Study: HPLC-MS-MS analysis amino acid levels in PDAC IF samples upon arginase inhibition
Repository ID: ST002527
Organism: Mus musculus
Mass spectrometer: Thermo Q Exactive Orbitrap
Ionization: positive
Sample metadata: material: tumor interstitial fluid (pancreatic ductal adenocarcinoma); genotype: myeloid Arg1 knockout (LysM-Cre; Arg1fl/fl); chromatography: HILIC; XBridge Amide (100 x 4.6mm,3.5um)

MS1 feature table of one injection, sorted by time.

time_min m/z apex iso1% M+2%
8.41 129.1385 1.5e5 - -
8.41 120.1017 1.5e5 - -
8.41 274.0918 1.5e5 - -
8.41 222.0047 1.5e5 - -
8.41 174.0331 1.3e5 - -
8.41 259.0573 8.8e4 - -
8.41 219.1335 8.3e4 - -
8.41 267.1338 8.0e4 - -
8.41 227.1385 7.9e4 - -
8.41 178.0402 7.4e4 - -
8.41 406.1807 6.8e4 - -
8.41 337.0434 6.6e4 - -
8.41 98.9189 6.1e4 - -
8.41 145.0494 5.4e4 - -
8.41 266.0762 5.3e4 - -
8.41 217.1181 5.2e4 - -
8.41 159.0761 5.0e4 - -
8.41 262.2011 4.0e4 - -
8.44 247.1662 7.9e5 13 -
8.44 257.0030 5.0e5 - -
8.44 136.9400 4.5e5 - -
8.44 203.2227 4.0e5 14 -
8.44 131.1177 3.9e5 - -
8.44 244.0940 3.0e5 - -
8.44 215.2227 2.6e5 - -
8.44 178.9712 2.5e5 - -
8.44 272.9768 2.0e5 - -
8.44 162.9971 1.8e5 - -
8.44 164.1277 1.7e5 - -
8.44 245.1857 1.4e5 - -
8.44 194.9453 1.3e5 - -
8.44 112.8954 1.3e5 - -
8.44 233.0765 1.1e5 - -
8.44 208.0635 1.1e5 - -
8.44 370.0499 9.5e4 - -
8.44 150.9766 8.0e4 - -
8.44 104.6008 6.6e4 - -
8.44 148.0426 4.6e4 - -
8.44 346.3309 4.4e4 - -
8.46 104.9921 4.7e5 - -
8.46 120.9662 4.2e5 - -
8.46 112.0227 2.7e5 - -
8.46 104.1178 1.5e5 - -
8.46 235.9927 1.3e5 - -
8.46 290.1591 1.2e5 - -
8.46 102.0914 9.8e4 - -
8.46 237.9786 8.7e4 - -
8.46 263.0869 8.5e4 - -
8.46 176.1390 6.5e4 - -
8.46 211.2729 5.1e4 - -
8.46 242.0523 5.0e4 - -
8.46 258.0281 3.1e4 - -
8.48 162.0989 2.8e5 - -
8.48 92.0163 2.5e5 - -
8.48 78.9556 9.9e4 - -
8.48 94.9296 7.9e4 - -
8.48 220.0188 7.5e4 - -
8.51 149.9927 3.2e5 - -
8.51 134.0185 2.7e5 - -
8.51 161.1568 1.9e5 - -
8.51 163.0759 1.8e5 - -
8.51 165.9659 1.5e5 - -
8.51 361.1639 7.8e4 - -
8.53 176.0407 1.9e5 - -
8.53 230.0783 1.1e5 - -
8.55 367.1492 7.8e5 - -
8.55 285.1274 6.7e5 - -
8.55 131.3726 4.6e5 - -
8.55 132.7873 4.5e5 - -
8.55 118.1225 4.4e5 - -
8.55 152.0219 3.6e5 - -
8.55 91.0519 3.1e5 - -
8.55 161.1544 3.1e5 - -
8.55 192.0143 3.1e5 - -
8.55 255.0646 3.0e5 - -
8.55 132.7854 2.0e5 - -
8.55 111.0302 1.8e5 - -
8.55 290.1337 1.6e5 - -
8.55 271.0708 1.3e5 - -
8.55 93.0587 1.2e5 - -
8.58 162.1213 7.9e5 - -
8.58 162.0394 4.7e5 - -
8.58 264.1427 4.1e5 - -
8.58 64.5262 3.6e5 - -
8.58 190.1295 3.5e5 - -
8.58 427.1341 3.0e5 - -
8.58 162.0970 2.6e5 - -
8.58 84.0439 1.9e5 - -
8.58 162.0572 1.7e5 - -
8.58 87.0785 1.4e5 - -
8.58 116.1068 7.6e4 - -
8.60 162.1839 3.9e5 - -
8.60 356.0771 1.8e5 - -
8.60 72.0551 1.6e5 - -
8.60 60.0808 1.1e5 - -
8.62 131.3710 3.3e5 - -
8.62 262.1283 2.4e5 - -
8.62 190.1434 1.5e5 - -
8.62 158.1173 1.0e5 - -
8.62 115.0499 8.8e4 - -
8.65 124.0724 4.1e5 - -
8.65 89.0547 1.5e5 - -
8.67 107.0652 8.1e5 - -
8.67 132.0930 4.3e5 - -
8.67 132.0252 4.2e5 - -
8.67 78.0670 4.2e5 - -
8.67 277.0835 3.8e5 - -
8.67 207.9978 2.0e5 - -
8.67 364.0637 1.3e5 - -
8.70 284.1059 2.7e5 - -
8.70 60.0809 2.2e5 - -
8.70 361.2091 2.1e5 - -
8.70 249.1309 2.1e5 - -
8.70 222.0586 1.6e5 - -
8.70 148.9031 1.5e5 - -
8.70 332.0744 1.5e5 - -
8.70 98.9831 1.4e5 - -
8.70 147.2242 1.3e5 - -
8.70 64.7772 1.1e5 - -
8.70 195.1224 9.3e4 - -
8.70 71.0708 8.2e4 - -
8.72 153.0707 6.5e5 - -
8.72 124.9998 5.8e5 - -
8.72 130.0442 4.4e5 - -
8.72 131.0338 4.0e5 - -
8.72 192.0240 2.3e5 - -
8.72 191.1023 1.9e5 - -
8.72 121.0809 1.9e5 - -
8.72 194.1175 1.7e5 - -
8.72 257.8229 1.6e5 - -
8.72 394.1735 1.5e5 - -
8.72 177.0898 1.2e5 - -
8.72 187.1260 1.0e5 - -
8.72 228.1957 9.8e4 - -
8.75 257.9639 7.3e5 - -
8.75 258.0628 4.4e5 28 -
8.75 198.1234 4.1e5 - -
8.75 129.1045 2.4e5 - -
8.75 362.0830 1.9e5 - -
8.75 189.0866 1.2e5 - -
8.77 258.0593 6.3e5 - -
8.77 86.0599 4.9e5 - -
8.77 176.1278 3.6e5 - -
8.77 258.1639 3.5e5 - -
8.77 146.0925 3.4e5 - -
8.77 189.1230 2.8e5 - -
8.77 357.2119 2.6e5 - -
8.77 258.2202 2.4e5 - -
8.77 164.1279 1.2e5 - -
8.77 133.0316 1.2e5 - -
8.77 470.2251 1.1e5 - -
8.77 160.0961 1.0e5 - -
8.79 129.0657 6.7e5 - -
8.79 261.1444 5.7e5 - -
8.79 144.0655 5.5e5 - -
8.79 130.0537 4.4e5 - -
8.79 138.0741 3.4e5 - -
8.79 336.0868 3.1e5 - -
8.79 486.2193 2.4e5 - -
8.79 148.0417 2.1e5 - -
8.79 495.1463 2.1e5 - -
8.79 173.0918 1.8e5 - -
8.79 119.0581 1.6e5 - -
8.79 114.0913 1.2e5 - -
8.79 274.0688 1.1e5 - -
8.79 130.0657 1.1e5 - -
8.79 192.1592 1.1e5 - -
8.79 130.0403 1.1e5 - -
8.82 79.0429 8.0e5 - -
8.82 117.0657 5.2e5 - -
8.82 130.0444 3.8e5 - -
8.82 101.0344 2.4e5 - -
8.82 129.9978 1.4e5 - -
8.82 108.0573 1.2e5 - -
8.84 128.0706 3.4e5 - -
8.84 370.0514 2.5e5 - -
8.84 88.0756 2.5e5 - -
8.84 369.2122 1.9e5 - -
8.84 264.1296 1.5e5 - -
8.84 494.1388 1.4e5 - -
8.84 406.1209 1.4e5 - -
8.84 146.2476 1.2e5 - -
8.84 260.1350 1.2e5 - -
8.84 138.0517 8.9e4 - -
8.84 291.1309 8.2e4 - -
8.87 88.0392 6.1e5 - -
8.87 87.0440 5.9e5 - -
8.87 222.1442 5.4e5 - -
8.87 205.1292 4.0e5 - -
8.87 293.1450 2.9e5 - -
8.87 131.0469 2.8e5 - -
8.87 453.0996 2.3e5 - -
8.87 124.0867 2.3e5 - -
8.87 190.1182 2.2e5 - -
8.87 74.0236 1.6e5 - -
8.87 217.0601 1.4e5 - -
8.87 115.0630 1.2e5 - -
8.87 224.1250 1.2e5 - -
8.87 106.0861 1.2e5 - -
8.89 213.1229 3.0e5 - -
8.89 174.1486 2.4e5 - -
8.89 60.0809 2.2e5 - -
8.89 469.0733 1.4e5 - -
8.89 151.2069 1.3e5 - -
8.89 157.0604 1.2e5 - -
8.89 77.0726 1.1e5 - -
8.89 193.9824 7.3e4 - -
8.91 327.1879 3.1e5 - -
8.91 245.1127 2.1e5 - -
8.91 160.0620 1.8e5 - -
8.91 140.0106 1.7e5 - -
8.91 191.0399 1.5e5 - -
8.91 306.0578 1.2e5 - -
8.91 113.1072 9.4e4 - -
8.91 163.1326 7.7e4 - -
8.91 215.9528 7.4e4 - -
8.94 229.1178 6.4e5 - -
8.94 152.1409 5.4e5 - -
8.94 160.1236 3.2e5 - -
8.94 98.0576 3.0e5 - -
8.94 257.9325 2.8e5 - -
8.94 276.1911 2.7e5 - -
8.94 147.1145 1.8e5 - -
8.94 190.0473 1.5e5 - -
8.94 291.0817 1.5e5 - -
8.94 80.0493 1.5e5 - -
8.94 92.0462 1.2e5 - -
8.94 388.0757 1.2e5 - -
8.94 371.1314 1.2e5 - -
8.94 245.0437 1.1e5 - -
8.94 181.2050 1.0e5 - -
8.94 281.0282 1.0e5 - -
8.94 380.1429 8.3e4 - -
8.94 67.0417 7.7e4 - -
8.94 175.1101 6.7e4 - -
8.96 205.0815 6.1e5 - -
8.96 160.1419 5.2e5 - -
8.96 157.0737 4.4e5 - -
8.96 198.0845 3.8e5 - -
8.96 356.2146 3.7e5 - -
8.96 256.1876 3.4e5 - -
8.96 87.0552 3.2e5 - -
8.96 157.0970 3.1e5 - -
8.96 160.1093 3.0e5 - -
8.96 160.2019 2.7e5 - -
8.96 239.1725 2.6e5 - -
8.96 160.1459 2.2e5 - -
8.96 195.0026 1.9e5 - -
8.96 345.1995 1.8e5 - -
8.96 391.1578 1.8e5 - -
8.96 207.0138 1.6e5 - -
8.96 163.1087 1.5e5 - -
8.96 99.0552 1.5e5 - -
8.96 418.1562 1.5e5 - -
8.96 167.0921 1.4e5 - -
8.96 312.1885 1.3e5 - -
8.96 251.1707 1.1e5 - -
8.96 426.0317 9.7e4 - -
8.96 323.1441 7.1e4 - -
8.96 276.0003 6.6e4 - -
8.99 161.1303 7.5e5 - -
8.99 126.0217 5.6e5 - -
8.99 121.0872 4.9e5 - -
8.99 98.9841 2.2e5 - -
8.99 205.1194 2.0e5 - -
8.99 336.1883 2.0e5 - -
8.99 113.0708 1.9e5 - -
8.99 187.0695 1.7e5 - -
8.99 276.1184 1.4e5 - -
8.99 339.0692 1.1e5 - -
8.99 383.2137 1.1e5 - -
8.99 360.2276 1.0e5 - -
8.99 189.0868 9.5e4 - -
8.99 134.0576 9.3e4 - -
8.99 231.1446 8.6e4 - -
8.99 120.0687 5.8e4 - -
9.01 191.0659 3.4e5 - -
9.01 138.1136 3.3e5 - -
9.01 125.0709 2.0e5 - -
9.01 399.1872 1.4e5 - -
9.01 63.0483 1.1e5 - -
9.01 103.0865 8.1e4 - -
9.01 146.9801 7.7e4 - -
9.01 100.1120 7.0e4 - -
9.01 109.0535 6.1e4 - -
9.03 163.0895 7.6e5 - -
9.03 181.1277 7.2e5 - -
9.03 324.0584 5.6e5 - -
9.03 386.0252 5.4e5 - -
9.03 111.0915 5.0e5 - -
9.03 212.0427 5.0e5 - -
9.03 177.0878 5.0e5 - -
9.03 181.1261 4.9e5 - -
9.03 220.0722 4.5e5 - -
9.03 170.0324 4.4e5 - -
9.03 134.1286 3.3e5 - -
9.03 342.0687 2.6e5 - -
9.03 178.0583 2.3e5 - -
9.03 163.9775 2.0e5 - -
9.03 177.0999 1.7e5 - -
9.03 134.1107 1.7e5 - -
9.03 210.9765 1.6e5 - -
9.03 129.1385 1.4e5 - -
9.03 112.0504 1.3e5 - -
9.03 105.1040 1.1e5 - -
9.03 167.0894 1.0e5 - -
9.03 182.0315 9.7e4 - -
9.03 231.0974 7.8e4 - -
9.03 231.0263 7.6e4 - -
9.03 248.0526 7.5e4 - -
9.03 141.0656 6.9e4 - -
9.03 176.0377 6.8e4 - -
9.03 109.0759 6.4e4 - -
9.03 201.1117 6.0e4 - -
9.03 90.0579 5.7e4 - -
9.03 122.0712 5.1e4 - -
9.06 489.1136 8.0e5 14 -
9.06 360.1492 6.5e5 16 -
9.06 203.2227 5.6e5 - -
9.06 158.1651 5.6e5 - -
9.06 241.0571 4.7e5 - -
9.06 349.0537 4.6e5 - -
9.06 291.9744 2.9e5 - -
9.06 215.2227 2.7e5 - -
9.06 204.0864 2.1e5 - -
9.06 165.9874 1.7e5 - -
9.06 232.9583 1.7e5 - -
9.06 437.1431 1.4e5 - -
9.06 192.9983 1.3e5 - -
9.06 139.0865 1.2e5 - -
9.06 205.0417 1.2e5 - -
9.06 429.0442 1.1e5 - -
9.06 230.9426 9.6e4 - -
9.06 236.0403 9.0e4 - -
9.06 143.0813 8.4e4 - -
9.06 111.0552 7.7e4 - -
9.06 97.0759 6.9e4 - -
9.08 222.9878 6.0e5 - -
9.08 184.0731 3.2e5 - -
9.08 96.9273 2.5e5 - -
9.08 201.9335 1.9e5 - -
9.08 331.0442 1.5e5 - -
9.08 116.0296 1.2e5 - -
9.08 249.9987 1.2e5 - -
9.11 381.0784 7.9e5 14 -
9.11 231.9882 6.6e5 - -
9.11 259.0292 6.1e5 - -
9.11 252.0144 6.0e5 - -
9.11 240.9993 5.7e5 - -
9.11 200.0680 4.7e5 - -
9.11 139.0154 4.2e5 - -
9.11 209.9562 3.3e5 - -
9.11 362.9982 2.5e5 - -
9.11 183.9594 2.4e5 - -
9.11 250.9304 1.8e5 - -
9.11 187.9665 1.6e5 - -
9.11 210.9705 1.4e5 - -
9.11 357.0058 1.4e5 - -
9.11 302.0628 1.3e5 - -
9.11 196.9522 1.3e5 - -
9.11 294.9867 1.2e5 - -
9.11 242.0786 9.2e4 - -
9.11 224.9859 8.8e4 - -
9.11 368.9997 8.4e4 - -
9.11 219.9172 7.9e4 - -
9.11 269.9440 6.8e4 - -
9.11 455.0107 6.5e4 - -
9.13 355.0076 6.6e5 - -
9.13 298.0634 3.4e5 - -
9.13 297.0689 3.2e5 - -
9.13 75.0570 3.0e5 - -
9.13 387.0092 2.0e5 - -
9.13 306.9488 1.6e5 - -
9.13 283.9454 1.5e5 - -
9.13 246.0038 9.7e4 - -
9.13 233.9865 9.3e4 - -
9.13 276.9272 9.2e4 - -
9.13 286.8707 8.4e4 - -
9.16 394.0420 5.4e5 - -
9.16 284.8724 5.0e5 - -
9.16 400.9542 4.7e5 - -
9.16 152.0219 3.3e5 - -
9.16 279.9382 3.2e5 - -
9.16 452.9843 2.4e5 - -
9.16 338.9757 1.9e5 - -
9.16 340.0185 1.8e5 - -
9.16 384.8647 1.8e5 - -
9.16 419.0346 1.7e5 - -
9.16 223.9720 1.7e5 - -
9.16 153.9491 1.7e5 - -
9.16 377.9146 1.5e5 - -
9.16 492.0195 1.2e5 - -
9.16 320.9646 1.1e5 - -
9.16 377.9747 1.0e5 - -
9.16 268.8083 1.0e5 - -
9.16 247.9122 9.6e4 - -
9.16 261.9279 8.6e4 - -
9.16 349.9909 8.6e4 - -
9.16 268.9821 6.9e4 - -
9.16 127.1057 5.8e4 - -
